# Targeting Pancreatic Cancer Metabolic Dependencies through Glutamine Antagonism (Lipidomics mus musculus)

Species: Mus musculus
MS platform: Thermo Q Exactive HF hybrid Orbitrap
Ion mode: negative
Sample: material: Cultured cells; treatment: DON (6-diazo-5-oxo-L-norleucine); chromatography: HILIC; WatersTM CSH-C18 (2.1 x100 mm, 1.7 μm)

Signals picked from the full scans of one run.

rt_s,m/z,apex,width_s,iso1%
991,667.589,8.2e4,8,44
991,898.737,7.1e4,5,-
992,699.627,8.5e4,5,-
994,737.642,2.0e5,5,51
994,710.623,7.8e4,5,-
996,711.626,3.7e6,5,48
996,708.652,2.4e6,5,50
996,684.607,1.5e6,5,46
996,694.636,7.5e5,5,45
996,648.630,2.5e5,5,44
996,732.663,1.7e5,5,44
996,808.614,1.4e5,5,-
996,740.641,8.0e4,4,41
996,692.657,7.9e4,5,50
998,1399.964,1.0e5,7,93
1006,713.642,6.7e5,5,47
1006,710.668,4.7e5,5,53
1006,686.623,2.7e5,5,45
1006,696.652,1.4e5,5,52
1006,794.623,1.3e5,5,65
1010,725.642,7.5e4,5,43
1014,619.462,1.7e5,67,43
1014,1427.997,9.6e4,6,79
1023,739.658,1.4e5,5,57
1023,736.684,1.1e5,5,49
1027,780.568,9.1e4,69,-
1029,777.593,1.3e5,60,54
1047,822.615,1.6e5,89,60
1049,819.640,3.5e5,44,-
1049,795.596,7.0e4,82,-
1054,820.643,2.1e5,44,34
1056,805.625,6.8e4,63,61
1071,909.778,9.7e4,5,68
1085,505.375,9.4e5,117,-
1085,849.633,9.5e4,52,58
1085,359.184,6.8e4,241,-
1089,937.809,2.7e5,5,62
1095,464.331,1.2e5,120,-
1097,893.683,8.5e4,61,39
1100,391.289,2.1e6,196,22
1100,891.680,3.2e5,60,69
1105,463.328,4.6e5,118,-
1105,965.840,2.1e5,6,64
1123,393.285,1.3e5,117,-
1123,1001.808,9.4e4,80,-
1124,506.378,3.0e5,117,-
1124,933.727,2.7e5,66,78
1125,587.508,8.5e4,133,-
1129,1002.810,6.8e4,78,45
1131,434.339,1.4e5,95,-
1137,367.244,1.4e5,177,16
1137,494.106,8.1e4,43,-
1137,615.539,7.7e4,109,-
1138,433.335,5.8e5,98,-
1138,1115.894,8.8e4,64,83
1138,352.213,6.7e4,93,31
1140,492.109,8.6e4,31,-
1164,389.959,8.5e4,15,-
